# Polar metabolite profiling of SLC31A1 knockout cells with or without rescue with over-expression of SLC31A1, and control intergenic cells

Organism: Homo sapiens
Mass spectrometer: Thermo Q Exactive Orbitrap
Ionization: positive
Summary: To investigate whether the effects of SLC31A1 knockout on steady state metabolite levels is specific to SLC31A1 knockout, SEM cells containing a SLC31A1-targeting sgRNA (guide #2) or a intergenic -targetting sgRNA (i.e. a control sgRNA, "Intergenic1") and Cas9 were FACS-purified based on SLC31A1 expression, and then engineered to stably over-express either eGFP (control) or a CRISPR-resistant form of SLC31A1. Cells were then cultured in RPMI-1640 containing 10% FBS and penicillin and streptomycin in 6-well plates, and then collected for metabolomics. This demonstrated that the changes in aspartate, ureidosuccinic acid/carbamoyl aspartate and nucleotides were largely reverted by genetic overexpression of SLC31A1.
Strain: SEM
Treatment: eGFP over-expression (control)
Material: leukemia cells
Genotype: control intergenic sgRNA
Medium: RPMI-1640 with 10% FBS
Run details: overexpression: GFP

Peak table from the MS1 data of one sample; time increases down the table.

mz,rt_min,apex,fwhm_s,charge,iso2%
208.156,7.16,7.0e5,33,-,-
236.150,7.16,6.5e5,21,-,-
155.118,7.16,5.8e5,32,-,-
160.108,7.16,5.5e5,22,-,-
268.140,7.16,4.8e5,17,-,-
100.039,7.16,4.5e5,11,-,-
160.072,7.16,4.3e5,17,-,-
254.125,7.16,4.3e5,8,-,-
251.114,7.16,3.9e5,27,-,-
133.061,7.16,3.8e5,19,-,-
187.108,7.18,1.3e6,14,-,-
182.048,7.18,6.8e5,10,-,-
123.097,7.18,6.0e5,13,-,-
217.082,7.21,5.5e5,30,-,-
132.077,7.21,5.0e5,17,-,-
167.129,7.24,3.2e6,21,-,-
156.102,7.24,3.1e6,17,-,-
192.124,7.24,3.1e6,24,-,-
156.077,7.24,3.1e6,25,-,-
140.118,7.24,3.0e6,21,-,-
177.113,7.24,2.9e6,22,-,-
99.092,7.24,2.9e6,22,-,-
152.118,7.24,2.6e6,21,-,-
155.129,7.24,2.5e6,22,-,-
183.124,7.24,2.4e6,21,-,-
194.140,7.24,2.4e6,13,-,-
144.113,7.24,2.4e6,21,-,-
197.103,7.24,2.3e6,22,-,-
209.103,7.24,2.1e6,24,-,-
195.124,7.24,2.1e6,22,-,-
89.071,7.24,2.1e6,14,-,-
141.077,7.24,2.1e6,22,-,-
208.119,7.24,2.0e6,24,-,-
211.119,7.24,2.0e6,21,-,-
139.086,7.24,2.0e6,22,-,-
156.113,7.24,1.8e6,22,-,-
116.081,7.24,1.7e6,13,-,-
196.119,7.24,1.6e6,22,-,-
172.108,7.24,1.6e6,22,-,-
232.119,7.24,1.6e6,24,-,-
171.124,7.24,1.6e6,21,-,-
179.129,7.24,1.5e6,22,-,-
125.107,7.24,1.5e6,22,-,-
223.119,7.24,1.5e6,22,-,-
102.128,7.24,1.4e6,35,-,-
154.134,7.24,1.4e6,21,-,-
144.077,7.24,1.4e6,22,-,-
180.124,7.24,1.4e6,22,-,-
146.092,7.24,1.3e6,22,-,-
123.092,7.24,1.3e6,24,-,-
180.113,7.24,1.3e6,22,-,-
206.140,7.24,1.2e6,22,-,-
236.114,7.24,1.2e6,22,-,-
222.135,7.24,1.2e6,22,-,-
141.102,7.24,1.2e6,22,-,-
167.154,7.24,1.2e6,70,-,-
216.124,7.24,1.2e6,22,-,-
247.130,7.24,1.2e6,22,-,-
117.102,7.24,1.1e6,22,-,-
162.102,7.24,1.1e6,22,-,-
75.055,7.24,1.1e6,24,-,-
100.087,7.24,1.1e6,24,-,-
209.140,7.24,1.1e6,21,-,-
191.129,7.24,1.1e6,22,-,-
210.135,7.24,1.1e6,22,-,-
235.119,7.24,1.0e6,22,-,-
224.114,7.24,1.0e6,24,-,-
246.135,7.24,1.0e6,22,-,-
219.124,7.24,1.0e6,22,-,-
250.130,7.24,1.0e6,24,-,-
231.135,7.24,1.0e6,22,-,-
142.134,7.24,9.9e5,25,-,-
182.129,7.24,9.8e5,24,-,-
244.119,7.24,9.8e5,24,-,-
158.129,7.24,9.7e5,13,-,-
196.156,7.24,9.4e5,13,-,-
180.088,7.24,9.3e5,25,-,-
182.103,7.24,9.1e5,24,-,-
166.109,7.24,8.6e5,24,-,-
164.118,7.24,8.5e5,24,-,-
259.130,7.24,8.5e5,27,-,-
185.140,7.24,8.5e5,21,-,-
218.140,7.24,8.4e5,21,-,-
198.124,7.24,8.2e5,25,-,-
221.140,7.24,8.0e5,14,-,-
226.130,7.24,7.4e5,24,-,-
144.987,7.24,7.1e5,10,-,-
201.098,7.24,7.1e5,19,-,-
193.145,7.24,6.8e5,24,-,-
141.113,7.24,6.7e5,24,-,-
84.044,7.24,6.7e5,30,-,-
252.145,7.24,6.6e5,22,-,-
98.060,7.24,6.4e5,22,-,-
187.119,7.24,6.2e5,17,-,-
198.135,7.24,6.2e5,18,-,-
141.138,7.24,6.1e5,25,-,-
166.134,7.24,5.8e5,11,-,-
146.081,7.24,5.8e5,29,-,-
160.087,7.24,5.6e5,14,-,-
200.093,7.24,5.5e5,25,-,-
